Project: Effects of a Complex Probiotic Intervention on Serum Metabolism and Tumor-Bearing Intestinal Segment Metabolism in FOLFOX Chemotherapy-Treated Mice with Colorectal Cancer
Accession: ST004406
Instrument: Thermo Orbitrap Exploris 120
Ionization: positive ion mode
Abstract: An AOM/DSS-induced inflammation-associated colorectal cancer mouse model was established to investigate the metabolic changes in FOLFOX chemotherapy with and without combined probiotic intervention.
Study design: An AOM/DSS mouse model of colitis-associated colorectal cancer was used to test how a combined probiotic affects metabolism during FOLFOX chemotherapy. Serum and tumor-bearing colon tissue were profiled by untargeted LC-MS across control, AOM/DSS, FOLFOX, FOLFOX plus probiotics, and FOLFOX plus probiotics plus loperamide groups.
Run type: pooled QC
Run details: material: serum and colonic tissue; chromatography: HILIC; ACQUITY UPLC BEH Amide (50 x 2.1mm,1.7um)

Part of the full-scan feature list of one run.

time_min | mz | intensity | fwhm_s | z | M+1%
0.49 | 99.055 | 2.6e5 | 6 | - | -
0.49 | 478.923 | 2.6e5 | 3 | - | -
0.50 | 274.176 | 3.3e6 | 5 | 1 | 11
0.50 | 327.201 | 1.5e6 | 5 | - | -
0.50 | 335.221 | 1.4e6 | 6 | 1 | 22
0.50 | 380.279 | 1.4e6 | 4 | 1 | 23
0.50 | 317.211 | 1.4e6 | 5 | 1 | 21
0.50 | 581.239 | 1.2e6 | 6 | 1 | 36
0.50 | 129.066 | 8.4e5 | 6 | - | -
0.50 | 352.248 | 8.3e5 | 5 | - | -
0.50 | 391.188 | 7.8e5 | 5 | 1 | 25
0.50 | 337.085 | 6.2e5 | 4 | - | -
0.50 | 365.157 | 6.0e5 | 4 | - | -
0.50 | 250.956 | 5.5e5 | 5 | - | -
0.50 | 272.233 | 5.1e5 | 3 | - | -
0.50 | 234.982 | 4.6e5 | 4 | - | -
0.50 | 155.081 | 4.5e5 | 4 | - | -
0.50 | 113.071 | 4.3e5 | 5 | - | -
0.50 | 349.183 | 3.3e5 | 5 | - | -
0.50 | 178.971 | 3.2e5 | 4 | - | -
0.50 | 462.950 | 3.1e5 | 3 | - | -
0.50 | 206.048 | 2.8e5 | 4 | - | -
0.50 | 162.998 | 2.6e5 | 3 | - | -
0.50 | 209.165 | 2.4e5 | 3 | - | -
0.51 | 298.274 | 2.2e6 | 4 | 1 | 18
0.51 | 86.060 | 1.8e6 | 3 | - | -
0.51 | 280.263 | 1.1e6 | 5 | - | -
0.51 | 477.230 | 7.4e5 | 4 | 1 | 34
0.51 | 229.154 | 6.1e5 | 4 | - | -
0.51 | 364.186 | 5.4e5 | 5 | - | -
0.51 | 163.123 | 5.3e5 | 5 | - | -
0.51 | 140.118 | 3.9e5 | 7 | - | -
0.51 | 416.285 | 3.6e5 | 5 | - | -
0.51 | 296.099 | 3.4e5 | 3 | - | -
0.51 | 400.307 | 2.6e5 | 5 | - | -
0.51 | 320.269 | 2.6e5 | 3 | - | -
0.52 | 296.135 | 7.4e5 | 3 | - | -
0.52 | 184.133 | 6.1e5 | 11 | - | -
0.52 | 409.183 | 5.6e5 | 5 | - | -
0.52 | 371.228 | 5.2e5 | 5 | - | -
0.52 | 232.136 | 4.4e5 | 3 | - | -
0.52 | 334.197 | 3.0e5 | 3 | - | -
0.52 | 104.992 | 2.9e5 | 7 | - | -
0.52 | 368.181 | 2.6e5 | 3 | - | -
0.53 | 426.321 | 1.6e6 | 3 | - | -
0.53 | 165.051 | 9.6e5 | 12 | - | -
0.53 | 246.144 | 8.4e5 | 5 | - | -
0.53 | 181.028 | 7.7e5 | 9 | - | -
0.53 | 353.232 | 7.6e5 | 5 | - | -
0.53 | 292.132 | 6.0e5 | 5 | - | -
0.53 | 717.569 | 5.8e5 | 4 | - | -
0.53 | 458.471 | 4.5e5 | 3 | - | -
0.53 | 286.176 | 4.4e5 | 5 | - | -
0.53 | 310.139 | 4.1e5 | 3 | - | -
0.53 | 85.076 | 3.4e5 | 3 | - | -
0.53 | 70.029 | 2.9e5 | 7 | - | -
0.53 | 424.306 | 2.7e5 | 7 | - | -
0.53 | 137.046 | 2.7e5 | 7 | - | -
0.53 | 97.039 | 2.6e5 | 5 | - | -
0.54 | 201.123 | 3.4e6 | 3 | - | -
0.54 | 145.097 | 1.6e6 | 3 | - | -
0.54 | 260.160 | 1.4e6 | 10 | - | -
0.54 | 330.202 | 1.3e6 | 4 | - | -
0.54 | 110.071 | 1.2e6 | 8 | - | -
0.54 | 260.124 | 1.2e6 | 3 | - | -
0.54 | 231.134 | 9.7e5 | 5 | - | -
0.54 | 242.284 | 8.7e5 | 3 | - | -
0.54 | 811.666 | 8.3e5 | 5 | 1 | 62
0.54 | 813.682 | 7.9e5 | 7 | 1 | 45
0.54 | 650.439 | 7.1e5 | 4 | 1 | 47
0.54 | 182.128 | 6.9e5 | 3 | - | -
0.54 | 560.328 | 5.3e5 | 4 | - | -
0.54 | 115.050 | 5.2e5 | 3 | - | -
0.54 | 499.302 | 4.9e5 | 3 | - | -
0.54 | 276.155 | 4.4e5 | 5 | - | -
0.54 | 500.304 | 3.7e5 | 3 | - | -
0.54 | 396.274 | 3.6e5 | 7 | - | -
0.54 | 130.159 | 3.5e5 | 15 | - | -
0.54 | 676.454 | 3.3e5 | 9 | - | -
0.54 | 460.311 | 3.1e5 | 3 | - | -
0.54 | 127.086 | 3.0e5 | 5 | - | -
0.54 | 516.300 | 2.8e5 | 3 | - | -
0.54 | 674.438 | 2.6e5 | 4 | - | -
0.54 | 114.091 | 2.6e5 | 6 | - | -
0.56 | 878.569 | 3.4e6 | 3 | 1 | 58
0.56 | 814.572 | 2.8e6 | 3 | 1 | 57
0.56 | 884.614 | 2.4e6 | 3 | - | -
0.56 | 90.178 | 2.2e6 | 3 | - | -
0.56 | 86.952 | 1.9e6 | 3 | - | -
0.56 | 880.581 | 1.9e6 | 3 | - | -
0.56 | 214.253 | 1.8e6 | 4 | - | -
0.56 | 848.655 | 1.6e6 | 3 | - | -
0.56 | 840.587 | 1.6e6 | 3 | 1 | 64
0.56 | 890.660 | 1.6e6 | 2 | - | -
0.56 | 250.093 | 1.5e6 | 3 | - | -
0.56 | 175.144 | 1.3e6 | 3 | - | -
0.56 | 842.602 | 9.7e5 | 2 | - | -
0.56 | 88.076 | 9.1e5 | 3 | - | -
0.56 | 117.102 | 5.9e5 | 3 | - | -
0.56 | 272.258 | 2.8e5 | 3 | - | -
0.56 | 705.589 | 2.8e5 | 3 | - | -
0.56 | 572.335 | 2.6e5 | 3 | - | -
0.57 | 780.589 | 3.1e6 | 3 | 1 | 43
0.57 | 88.290 | 3.0e6 | 3 | - | -
0.57 | 788.557 | 2.5e6 | 3 | 1 | 45
0.57 | 89.619 | 2.1e6 | 3 | - | -
0.57 | 92.845 | 1.9e6 | 3 | - | -
0.57 | 221.113 | 1.7e6 | 3 | - | -
0.57 | 88.066 | 1.6e6 | 3 | - | -
0.57 | 85.287 | 1.6e6 | 3 | - | -
0.57 | 92.510 | 1.5e6 | 3 | - | -
0.57 | 850.669 | 1.3e6 | 3 | 1 | 49
0.57 | 87.842 | 1.3e6 | 3 | - | -
0.57 | 872.555 | 1.1e6 | 4 | - | -
0.57 | 90.957 | 1.1e6 | 3 | - | -
0.57 | 800.555 | 8.4e5 | 3 | - | -
0.57 | 802.573 | 8.1e5 | 3 | - | -
0.57 | 88.178 | 7.6e5 | 3 | - | -
0.57 | 92.286 | 7.2e5 | 3 | - | -
0.57 | 453.209 | 6.3e5 | 5 | - | -
0.57 | 874.566 | 5.5e5 | 3 | - | -
0.57 | 153.066 | 5.3e5 | 3 | - | -
0.57 | 604.353 | 5.1e5 | 3 | - | -
0.57 | 203.102 | 2.9e5 | 5 | - | -
0.58 | 772.526 | 3.4e6 | 3 | 1 | 54
0.58 | 89.955 | 3.0e6 | 3 | - | -
0.58 | 764.558 | 2.4e6 | 4 | 1 | 46
0.58 | 360.362 | 2.2e6 | 3 | 1 | 17
0.58 | 824.613 | 2.0e6 | 3 | 1 | 46
0.58 | 90.290 | 1.7e6 | 3 | - | -
0.58 | 846.539 | 1.6e6 | 4 | 1 | 52
0.58 | 88.401 | 1.5e6 | 3 | - | -
0.58 | 83.170 | 1.1e6 | 4 | - | -
0.58 | 92.958 | 1.1e6 | 3 | - | -
0.58 | 497.235 | 1.0e6 | 3 | - | -
0.58 | 762.542 | 9.7e5 | 3 | 1 | 44
0.58 | 83.394 | 9.4e5 | 4 | - | -
0.58 | 541.262 | 9.0e5 | 3 | - | -
0.58 | 92.621 | 8.0e5 | 3 | - | -
0.58 | 93.182 | 7.2e5 | 3 | - | -
0.58 | 93.069 | 5.8e5 | 3 | - | -
0.58 | 83.282 | 5.2e5 | 4 | - | -
0.58 | 154.086 | 5.1e5 | 5 | - | -
0.58 | 585.287 | 4.8e5 | 4 | - | -
0.58 | 83.506 | 4.0e5 | 3 | - | -
0.58 | 202.652 | 3.7e5 | 3 | - | -
0.58 | 83.618 | 3.7e5 | 4 | - | -
0.59 | 89.731 | 2.0e6 | 4 | - | -
0.59 | 828.550 | 2.0e6 | 3 | 1 | 46
0.59 | 564.358 | 1.6e6 | 6 | 1 | 25
0.59 | 738.542 | 1.6e6 | 4 | 1 | 41
0.59 | 844.524 | 1.5e6 | 4 | 1 | 64
0.59 | 84.284 | 1.4e6 | 11 | - | -
0.59 | 822.596 | 1.3e6 | 3 | - | -
0.59 | 740.558 | 1.3e6 | 6 | 1 | 44
0.59 | 85.399 | 1.1e6 | 4 | - | -
0.59 | 746.513 | 1.0e6 | 5 | 1 | 45
0.59 | 722.511 | 9.8e5 | 7 | - | -
0.59 | 80.503 | 9.5e5 | 3 | - | -
0.59 | 842.659 | 5.0e5 | 3 | - | -
0.59 | 88.510 | 3.9e5 | 3 | - | -
0.59 | 80.615 | 3.5e5 | 7 | - | -
0.59 | 89.395 | 3.3e5 | 4 | - | -
0.59 | 90.402 | 2.9e5 | 5 | - | -
0.60 | 84.397 | 2.2e6 | 3 | - | -
0.60 | 800.613 | 1.3e6 | 5 | 1 | 52
0.60 | 784.677 | 7.8e5 | 5 | - | -
0.60 | 318.315 | 7.3e5 | 4 | - | -
0.60 | 86.729 | 7.0e5 | 6 | - | -
0.60 | 195.644 | 3.6e5 | 5 | - | -
0.60 | 82.509 | 2.7e5 | 5 | - | -
0.61 | 790.535 | 2.8e6 | 6 | 1 | 45
0.61 | 91.054 | 2.5e6 | 4 | - | -
0.61 | 87.512 | 2.5e6 | 7 | - | -
0.61 | 87.288 | 2.0e6 | 6 | - | -
0.61 | 91.056 | 1.0e6 | 5 | - | -
0.61 | 212.237 | 6.9e5 | 4 | - | -
0.61 | 729.560 | 6.3e5 | 6 | - | -
0.61 | 338.260 | 5.9e5 | 5 | - | -
0.61 | 76.075 | 5.7e5 | 3 | - | -
0.61 | 783.069 | 4.5e5 | 3 | - | -
0.61 | 87.736 | 4.0e5 | 5 | - | -
0.61 | 710.511 | 3.3e5 | 5 | - | -
0.61 | 204.105 | 3.1e5 | 15 | - | -
0.62 | 774.598 | 3.2e6 | 7 | 1 | 57
0.62 | 81.395 | 2.7e6 | 2 | - | -
0.62 | 716.558 | 2.6e6 | 8 | 1 | 45
0.62 | 730.572 | 1.1e6 | 7 | - | -
0.62 | 778.533 | 1.1e6 | 5 | 1 | 61
0.62 | 608.383 | 1.0e6 | 9 | 1 | 35
0.62 | 82.733 | 6.4e5 | 8 | - | -
0.62 | 85.395 | 5.1e5 | 7 | - | -
0.62 | 796.076 | 3.9e5 | 7 | - | -
0.62 | 189.644 | 3.4e5 | 7 | - | -
0.62 | 692.404 | 3.3e5 | 9 | - | -
0.62 | 85.507 | 2.7e5 | 9 | - | -
0.63 | 798.538 | 3.5e6 | 7 | 1 | 45
0.63 | 284.331 | 2.6e6 | 5 | 1 | 24
0.63 | 370.367 | 1.6e6 | 4 | - | -
0.63 | 824.553 | 1.4e6 | 5 | 1 | 62
0.63 | 84.733 | 1.1e6 | 7 | - | -
0.63 | 82.957 | 1.0e6 | 8 | - | -
0.63 | 788.520 | 5.9e5 | 5 | - | -
0.63 | 83.068 | 5.6e5 | 8 | - | -
0.63 | 771.067 | 5.1e5 | 6 | - | -
0.63 | 82.952 | 4.4e5 | 3 | - | -
0.63 | 723.514 | 3.8e5 | 7 | - | -
0.63 | 696.494 | 3.2e5 | 4 | - | -
0.63 | 82.844 | 2.7e5 | 7 | - | -
0.63 | 753.524 | 2.5e5 | 5 | - | -
0.64 | 728.557 | 1.6e6 | 8 | - | -
0.64 | 184.073 | 1.1e6 | 11 | - | -
0.64 | 414.336 | 9.5e5 | 5 | - | -
0.64 | 390.336 | 9.3e5 | 5 | - | -
0.64 | 738.506 | 8.8e5 | 9 | - | -
0.64 | 84.062 | 8.2e5 | 8 | - | -
0.64 | 150.055 | 6.6e5 | 16 | - | -
0.64 | 346.309 | 5.4e5 | 3 | - | -
0.64 | 762.502 | 5.3e5 | 7 | 1 | 37
0.64 | 276.268 | 3.8e5 | 4 | - | -
0.64 | 364.320 | 3.6e5 | 4 | - | -
0.64 | 688.525 | 3.1e5 | 5 | - | -
0.64 | 392.352 | 3.1e5 | 3 | - | -
0.64 | 72.081 | 3.0e5 | 26 | - | -
0.64 | 698.511 | 2.7e5 | 5 | - | -
0.64 | 190.148 | 2.6e5 | 7 | - | -
0.65 | 368.352 | 3.4e6 | 5 | 1 | 32
0.65 | 702.542 | 2.3e6 | 8 | 1 | 36
0.65 | 366.336 | 2.3e6 | 5 | 1 | 22
0.65 | 770.509 | 1.4e6 | 9 | 1 | 41
0.65 | 168.113 | 7.2e5 | 6 | - | -
0.65 | 81.171 | 6.0e5 | 8 | - | -
0.65 | 673.338 | 4.9e5 | 4 | - | -
0.65 | 714.542 | 4.4e5 | 9 | - | -
0.65 | 731.575 | 3.8e5 | 5 | - | -
0.65 | 629.314 | 3.7e5 | 5 | - | -
0.65 | 82.729 | 3.5e5 | 7 | - | -
0.67 | 318.279 | 2.2e6 | 5 | 1 | 17
0.67 | 700.526 | 1.6e6 | 7 | 1 | 41
0.67 | 771.569 | 1.4e6 | 8 | - | -
0.67 | 652.411 | 1.2e6 | 6 | 1 | 29
0.67 | 256.299 | 1.2e6 | 5 | 1 | 24
0.67 | 168.065 | 1.1e6 | 14 | - | -
0.67 | 764.593 | 9.8e5 | 7 | - | -
0.67 | 82.953 | 5.2e5 | 5 | - | -
0.67 | 79.842 | 4.7e5 | 9 | - | -
0.67 | 269.160 | 4.0e5 | 6 | - | -
0.67 | 328.320 | 3.1e5 | 4 | - | -
0.67 | 82.281 | 2.7e5 | 5 | - | -
0.67 | 338.305 | 2.5e5 | 3 | - | -
0.68 | 340.320 | 1.7e6 | 5 | 1 | 30
0.68 | 302.305 | 7.1e5 | 6 | - | -
0.68 | 674.510 | 6.6e5 | 7 | 1 | 51
0.68 | 314.305 | 6.3e5 | 5 | - | -
0.68 | 285.289 | 5.5e5 | 5 | - | -
0.68 | 84.507 | 5.2e5 | 7 | - | -
0.68 | 312.289 | 2.8e5 | 3 | - | -
0.69 | 81.507 | 2.1e6 | 8 | - | -
0.69 | 704.557 | 1.0e6 | 7 | 1 | 41
0.69 | 702.506 | 5.8e5 | 7 | 1 | 42
0.69 | 739.510 | 4.6e5 | 7 | - | -
0.69 | 736.434 | 3.7e5 | 5 | - | -
0.69 | 80.062 | 3.5e5 | 6 | - | -
0.69 | 87.624 | 3.2e5 | 5 | - | -
0.69 | 676.527 | 3.0e5 | 9 | - | -
0.69 | 780.457 | 3.0e5 | 5 | - | -
0.69 | 79.838 | 2.4e5 | 8 | - | -
0.69 | 81.842 | 2.4e5 | 7 | - | -
0.70 | 81.619 | 2.7e6 | 8 | - | -
0.70 | 720.588 | 2.6e6 | 9 | 1 | 46
0.70 | 692.558 | 2.5e6 | 7 | 1 | 44
0.70 | 228.268 | 2.0e6 | 7 | 1 | 15
0.70 | 728.520 | 1.4e6 | 9 | 1 | 50
0.70 | 78.505 | 1.3e6 | 7 | - | -
0.70 | 184.206 | 1.3e6 | 5 | - | -
0.70 | 81.731 | 1.1e6 | 8 | - | -
0.70 | 690.543 | 1.1e6 | 8 | 1 | 59
0.70 | 696.438 | 1.1e6 | 7 | 1 | 34
0.70 | 714.506 | 7.8e5 | 8 | - | -
0.70 | 97.076 | 6.8e5 | 28 | - | -
0.70 | 302.171 | 6.1e5 | 6 | - | -
0.70 | 348.326 | 5.4e5 | 6 | - | -
0.70 | 331.197 | 2.9e5 | 7 | - | -
0.70 | 726.503 | 2.7e5 | 5 | - | -
0.70 | 678.542 | 2.4e5 | 6 | - | -
0.71 | 690.506 | 9.3e5 | 8 | 1 | 41
0.71 | 180.086 | 8.1e5 | 7 | - | -
0.71 | 826.597 | 6.7e5 | 9 | 1 | 52
0.71 | 99.055 | 6.4e5 | 14 | - | -
0.71 | 78.616 | 5.4e5 | 7 | - | -
0.71 | 816.578 | 4.3e5 | 5 | - | -
0.71 | 824.484 | 2.5e5 | 3 | - | -
0.72 | 678.506 | 1.6e6 | 8 | 1 | 38
0.72 | 692.521 | 1.5e6 | 7 | 1 | 36
0.72 | 113.071 | 1.4e6 | 5 | - | -
0.72 | 300.191 | 1.3e6 | 7 | - | -
0.72 | 802.593 | 5.2e5 | 9 | 1 | 49
0.72 | 170.081 | 4.0e5 | 9 | - | -
0.72 | 81.045 | 4.0e5 | 11 | - | -
0.72 | 750.599 | 3.6e5 | 7 | - | -
0.72 | 339.289 | 3.3e5 | 9 | - | -
0.72 | 788.537 | 3.0e5 | 5 | - | -
0.72 | 381.188 | 3.0e5 | 5 | - | -
0.73 | 629.195 | 9.7e5 | 10 | 1 | 60
0.73 | 703.214 | 8.0e5 | 11 | 1 | 73
0.73 | 800.579 | 7.8e5 | 7 | 1 | 37
0.73 | 379.248 | 5.9e5 | 8 | - | -
0.73 | 511.302 | 5.3e5 | 16 | - | -
0.73 | 401.261 | 5.0e5 | 10 | 2 | 44
0.73 | 242.113 | 3.7e5 | 5 | - | -
0.73 | 784.489 | 3.6e5 | 7 | - | -
0.73 | 814.562 | 3.6e5 | 11 | - | -
0.73 | 320.145 | 3.4e5 | 3 | - | -
0.73 | 664.527 | 3.2e5 | 6 | - | -
0.73 | 715.510 | 2.9e5 | 9 | - | -
0.73 | 813.681 | 2.9e5 | 8 | - | -
0.74 | 207.097 | 3.3e6 | 5 | - | -
0.74 | 108.055 | 2.9e6 | 25 | - | -
0.74 | 226.180 | 2.6e6 | 4 | 1 | 15
0.74 | 244.190 | 1.7e6 | 3 | - | -
0.74 | 776.231 | 6.5e5 | 10 | - | -
0.74 | 184.133 | 6.1e5 | 19 | - | -
0.74 | 777.233 | 5.3e5 | 9 | 1 | 71
0.74 | 112.058 | 4.8e5 | 25 | - | -
0.74 | 99.092 | 4.5e5 | 22 | - | -
0.74 | 167.081 | 4.3e5 | 26 | - | -
0.74 | 529.529 | 3.7e5 | 6 | - | -
0.74 | 189.087 | 3.2e5 | 5 | - | -
0.74 | 688.491 | 2.9e5 | 9 | - | -
0.74 | 140.082 | 2.7e5 | 6 | - | -
0.74 | 811.663 | 2.4e5 | 7 | - | -
0.75 | 251.077 | 1.7e6 | 5 | - | -
0.75 | 628.194 | 1.4e6 | 10 | - | -
0.75 | 337.237 | 1.1e6 | 6 | 1 | 24
0.75 | 281.095 | 1.1e6 | 11 | 1 | 16
0.75 | 554.175 | 9.6e5 | 11 | 1 | 55
0.75 | 270.315 | 8.6e5 | 5 | - | -
0.75 | 428.373 | 6.9e5 | 12 | 1 | 34
0.75 | 517.330 | 5.9e5 | 9 | - | -
0.75 | 372.274 | 5.4e5 | 10 | - | -
0.75 | 509.288 | 4.0e5 | 11 | - | -
0.75 | 850.252 | 3.6e5 | 9 | 1 | 70
0.75 | 167.092 | 3.0e5 | 7 | - | -
0.75 | 122.071 | 2.6e5 | 27 | - | -
0.77 | 274.274 | 2.3e6 | 19 | 1 | 19
0.77 | 217.118 | 2.2e6 | 4 | - | -
0.77 | 177.087 | 2.2e6 | 3 | - | -
0.77 | 702.213 | 1.1e6 | 11 | - | -
0.77 | 400.305 | 1.1e6 | 6 | 1 | 26
0.77 | 212.118 | 9.5e5 | 5 | 1 | 21
0.77 | 159.076 | 8.4e5 | 3 | - | -
0.77 | 500.303 | 6.6e5 | 10 | 1 | 38
0.77 | 175.086 | 4.7e5 | 9 | - | -
0.77 | 548.334 | 3.4e5 | 19 | - | -
0.77 | 120.065 | 3.4e5 | 15 | - | -
0.77 | 371.101 | 3.1e5 | 11 | - | -
0.77 | 731.607 | 2.7e5 | 17 | - | -
0.77 | 443.272 | 2.5e5 | 8 | - | -
0.78 | 166.050 | 8.1e5 | 9 | - | -
0.78 | 110.071 | 7.2e5 | 27 | - | -
0.78 | 448.342 | 6.7e5 | 11 | - | -
0.78 | 187.107 | 5.4e5 | 7 | - | -
0.78 | 398.290 | 5.4e5 | 7 | - | -
0.78 | 248.114 | 4.3e5 | 5 | - | -
0.78 | 729.593 | 3.1e5 | 17 | - | -
0.78 | 742.501 | 2.8e5 | 10 | - | -
0.78 | 316.320 | 2.5e5 | 6 | - | -
0.79 | 320.294 | 3.5e6 | 7 | 1 | 24
0.79 | 88.112 | 1.9e6 | 32 | 1 | 7
0.79 | 173.071 | 1.6e6 | 25 | - | -
0.79 | 705.585 | 5.4e5 | 16 | - | -
0.79 | 430.404 | 3.9e5 | 5 | - | -
0.79 | 760.675 | 2.8e5 | 4 | - | -
0.79 | 482.404 | 2.6e5 | 30 | - | -
0.79 | 590.381 | 2.5e5 | 15 | - | -
0.80 | 242.284 | 1.8e6 | 7 | 1 | 17
0.80 | 232.129 | 1.6e6 | 5 | - | -
0.80 | 214.118 | 1.0e6 | 5 | - | -
0.80 | 282.119 | 7.7e5 | 6 | - | -
0.80 | 149.071 | 7.0e5 | 22 | - | -
0.80 | 346.331 | 6.7e5 | 7 | - | -
0.80 | 189.066 | 6.5e5 | 24 | - | -
0.80 | 215.102 | 5.3e5 | 11 | - | -
0.80 | 88.076 | 4.0e5 | 28 | - | -
0.80 | 531.309 | 3.4e5 | 17 | - | -
0.80 | 545.271 | 2.7e5 | 9 | - | -
0.81 | 286.310 | 7.0e5 | 12 | - | -
0.81 | 426.357 | 6.1e5 | 14 | 1 | 28
0.81 | 423.274 | 3.8e5 | 11 | - | -
0.81 | 513.319 | 3.2e5 | 11 | - | -
0.81 | 129.102 | 2.9e5 | 23 | - | -
0.81 | 267.108 | 2.8e5 | 5 | - | -
0.81 | 349.154 | 2.6e5 | 11 | - | -
0.82 | 200.237 | 2.0e6 | 8 | 1 | 13
0.82 | 344.212 | 2.0e6 | 6 | 1 | 27
0.82 | 440.300 | 8.6e5 | 7 | 1 | 26
0.82 | 169.076 | 7.3e5 | 23 | - | -
0.82 | 701.561 | 4.4e5 | 20 | - | -
0.82 | 444.332 | 3.9e5 | 7 | - | -
0.82 | 417.225 | 3.7e5 | 7 | - | -
